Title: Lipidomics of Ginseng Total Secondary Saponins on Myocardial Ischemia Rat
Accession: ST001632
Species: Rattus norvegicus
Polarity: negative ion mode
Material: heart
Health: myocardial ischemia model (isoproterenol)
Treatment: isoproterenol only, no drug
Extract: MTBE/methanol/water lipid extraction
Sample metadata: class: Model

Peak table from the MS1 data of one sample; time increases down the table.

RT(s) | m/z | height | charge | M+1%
705 | 784.493 | 8.4e3 | - | -
705 | 937.521 | 8.4e3 | 1 | 48
705 | 861.466 | 8.4e3 | 1 | 53
705 | 553.337 | 8.3e3 | - | -
705 | 913.500 | 8.2e3 | 1 | 71
705 | 901.440 | 8.0e3 | - | -
705 | 529.351 | 7.9e3 | - | -
705 | 545.346 | 7.3e3 | - | -
705 | 914.711 | 7.0e3 | - | -
705 | 915.516 | 6.6e3 | - | -
705 | 865.465 | 6.3e3 | - | -
705 | 501.356 | 5.5e3 | - | -
705 | 500.278 | 4.8e3 | - | -
705 | 1043.736 | 4.7e3 | - | -
705 | 969.429 | 4.2e3 | - | -
705 | 574.397 | 4.0e3 | - | -
705 | 528.374 | 3.5e3 | - | -
705 | 714.508 | 3.4e3 | - | -
705 | 903.456 | 3.3e3 | - | -
705 | 573.362 | 3.0e3 | - | -
705 | 865.558 | 2.5e3 | - | -
705 | 865.585 | 2.2e3 | - | -
705 | 1037.418 | 2.2e3 | - | -
705 | 865.389 | 2.1e3 | - | -
705 | 865.807 | 1.1e3 | - | -
706 | 955.470 | 1.1e4 | 1 | 51
706 | 549.357 | 8.6e3 | - | -
706 | 724.506 | 8.2e3 | - | -
706 | 557.382 | 7.7e3 | - | -
706 | 912.730 | 6.9e3 | - | -
706 | 747.567 | 6.7e3 | - | -
706 | 917.700 | 5.9e3 | - | -
706 | 529.388 | 5.1e3 | - | -
706 | 865.545 | 3.8e3 | - | -
706 | 865.600 | 2.8e3 | - | -
706 | 1090.434 | 2.5e3 | - | -
706 | 865.404 | 2.0e3 | - | -
706 | 865.568 | 2.0e3 | - | -
706 | 863.830 | 1.9e3 | - | -
706 | 863.080 | 1.6e3 | - | -
706 | 863.737 | 1.1e3 | - | -
707 | 573.395 | 4.7e3 | - | -
707 | 519.371 | 4.7e3 | - | -
707 | 1023.459 | 4.4e3 | - | -
707 | 572.398 | 2.8e3 | - | -
707 | 473.361 | 2.2e3 | - | -
707 | 865.575 | 2.0e3 | - | -
707 | 740.455 | 1.7e3 | - | -
708 | 845.533 | 6.5e3 | 1 | 55
708 | 677.496 | 2.7e3 | - | -
709 | 949.507 | 4.9e3 | - | -
709 | 725.510 | 1.2e3 | - | -
709 | 717.479 | 1.1e3 | - | -
710 | 966.548 | 7.4e3 | - | -
710 | 916.533 | 3.7e3 | 1 | 59
710 | 715.422 | 3.4e3 | 1 | 51
710 | 865.450 | 1.9e3 | - | -
712 | 905.478 | 9.8e3 | - | -
712 | 795.497 | 3.2e3 | - | -
713 | 891.516 | 8.8e3 | 1 | 45
713 | 736.492 | 7.6e3 | - | -
713 | 748.514 | 3.4e3 | - | -
713 | 828.479 | 2.8e3 | 1 | 59
713 | 805.408 | 2.3e3 | - | -
713 | 867.541 | 1.9e3 | - | -
714 | 1010.537 | 1.0e4 | 1 | 62
714 | 821.535 | 7.4e3 | 1 | 43
714 | 745.503 | 6.9e3 | 1 | 48
714 | 896.468 | 2.5e3 | - | -
714 | 771.566 | 1.6e3 | - | -
715 | 795.518 | 9.6e3 | 1 | 50
715 | 891.551 | 5.0e3 | - | -
715 | 875.602 | 4.9e3 | 1 | 46
715 | 864.534 | 4.7e3 | 1 | 67
715 | 437.286 | 4.3e3 | - | -
716 | 869.551 | 2.7e3 | - | -
716 | 815.542 | 1.2e3 | - | -
717 | 794.506 | 3.7e3 | - | -
717 | 839.503 | 2.1e3 | - | -
717 | 853.532 | 1.9e3 | - | -
717 | 843.517 | 1.9e3 | - | -
717 | 942.495 | 1.6e3 | - | -
718 | 901.505 | 7.7e3 | - | -
718 | 832.513 | 7.6e3 | - | -
718 | 893.537 | 6.5e3 | - | -
718 | 412.272 | 4.9e3 | - | -
718 | 901.578 | 4.3e3 | - | -
718 | 871.549 | 3.3e3 | - | -
718 | 894.564 | 3.0e3 | - | -
718 | 927.539 | 2.5e3 | - | -
719 | 922.481 | 9.2e3 | - | -
719 | 849.501 | 2.8e3 | - | -
719 | 837.468 | 1.1e3 | - | -
720 | 868.532 | 7.6e3 | 1 | 79
720 | 787.493 | 4.0e3 | - | -
720 | 824.523 | 3.9e3 | 1 | 47
721 | 667.442 | 7.7e3 | - | -
721 | 400.272 | 3.7e3 | - | -
722 | 986.535 | 1.2e4 | 1 | 52
722 | 763.561 | 9.1e3 | 1 | 33
722 | 934.521 | 5.7e3 | - | -
722 | 719.487 | 4.3e3 | - | -
722 | 909.521 | 2.1e3 | - | -
722 | 827.163 | 1.3e3 | - | -
724 | 758.497 | 1.0e4 | 1 | 38
724 | 429.766 | 5.9e3 | - | -
725 | 841.499 | 9.9e3 | 1 | 36
725 | 808.513 | 9.6e3 | - | -
725 | 962.535 | 9.1e3 | - | -
725 | 843.551 | 7.6e3 | - | -
725 | 821.534 | 5.7e3 | 1 | 66
725 | 926.525 | 1.8e3 | - | -
726 | 813.489 | 1.2e4 | 1 | 42
726 | 846.529 | 7.4e3 | - | -
726 | 766.539 | 7.3e3 | - | -
726 | 860.581 | 3.8e3 | - | -
726 | 910.522 | 3.7e3 | - | -
726 | 857.552 | 2.7e3 | - | -
726 | 740.525 | 2.2e3 | - | -
727 | 784.513 | 6.2e3 | - | -
727 | 843.539 | 5.3e3 | - | -
727 | 850.176 | 1.5e3 | - | -
728 | 851.597 | 6.3e3 | - | -
728 | 850.792 | 2.9e3 | 1 | 48
728 | 908.517 | 2.3e3 | - | -
728 | 850.817 | 2.1e3 | 3 | 93
728 | 850.138 | 1.7e3 | - | -
728 | 850.223 | 1.6e3 | - | -
728 | 851.721 | 1.5e3 | - | -
728 | 850.052 | 8.4e2 | - | -
729 | 840.531 | 9.0e3 | 1 | 55
729 | 867.551 | 8.7e3 | 1 | 62
729 | 851.470 | 4.8e3 | - | -
729 | 791.542 | 4.3e3 | - | -
729 | 851.654 | 3.4e3 | - | -
729 | 851.462 | 3.4e3 | - | -
729 | 850.286 | 2.9e3 | 2 | 110
729 | 850.903 | 2.7e3 | 2 | 93
729 | 850.301 | 2.7e3 | 2 | 87
729 | 850.850 | 2.6e3 | 2 | 82
729 | 850.833 | 2.5e3 | 2 | 66
729 | 851.683 | 2.4e3 | - | -
729 | 851.700 | 2.3e3 | - | -
729 | 850.876 | 2.2e3 | - | -
729 | 864.578 | 2.1e3 | - | -
729 | 850.234 | 2.1e3 | 2 | 155
729 | 850.867 | 2.1e3 | 3 | 97
729 | 851.402 | 2.0e3 | - | -
729 | 850.276 | 1.9e3 | 2 | 156
729 | 850.964 | 1.9e3 | - | -
729 | 747.829 | 1.8e3 | - | -
729 | 851.244 | 1.6e3 | - | -
730 | 847.533 | 1.0e4 | - | -
730 | 737.536 | 6.7e3 | 1 | 72
730 | 838.559 | 6.5e3 | 1 | 48
730 | 850.310 | 2.9e3 | 3 | 213
730 | 850.842 | 2.3e3 | 2 | 95
730 | 894.586 | 1.5e3 | - | -
730 | 747.246 | 1.2e3 | - | -
731 | 764.554 | 6.0e3 | - | -
732 | 944.562 | 1.2e4 | - | -
732 | 814.559 | 1.1e4 | - | -
732 | 438.287 | 8.9e3 | - | -
732 | 822.527 | 7.6e3 | 1 | 69
732 | 852.016 | 1.1e3 | - | -
733 | 809.517 | 8.0e3 | - | -
733 | 856.510 | 7.4e3 | 1 | 87
733 | 772.510 | 7.3e3 | - | -
733 | 715.470 | 6.5e3 | - | -
733 | 810.566 | 2.6e3 | - | -
734 | 825.500 | 3.8e3 | - | -
736 | 821.532 | 4.4e3 | - | -
737 | 953.537 | 1.1e4 | 1 | 67
737 | 826.300 | 3.9e3 | 3 | 206
737 | 885.210 | 3.3e3 | - | -
737 | 885.261 | 2.0e3 | - | -
738 | 816.530 | 7.9e3 | - | -
738 | 827.592 | 4.9e3 | - | -
738 | 826.349 | 4.5e3 | 3 | 132
738 | 885.225 | 2.6e3 | - | -
738 | 826.125 | 2.0e3 | - | -
739 | 843.549 | 6.1e3 | - | -
739 | 413.787 | 4.4e3 | - | -
739 | 826.795 | 3.9e3 | - | -
739 | 826.333 | 2.8e3 | 3 | 213
739 | 827.713 | 2.3e3 | - | -
740 | 742.539 | 1.1e4 | 1 | 41
740 | 920.563 | 9.1e3 | - | -
740 | 827.780 | 2.1e3 | - | -
741 | 760.513 | 1.1e4 | 1 | 55
741 | 802.804 | 3.2e3 | - | -
742 | 580.494 | 8.1e3 | - | -
742 | 819.550 | 6.2e3 | - | -
742 | 801.508 | 5.2e3 | - | -
742 | 773.512 | 4.1e3 | - | -
743 | 405.264 | 8.3e3 | - | -
743 | 852.543 | 3.3e3 | - | -
744 | 862.597 | 9.1e3 | 1 | 49
744 | 829.611 | 3.9e3 | - | -
745 | 768.554 | 7.5e3 | - | -
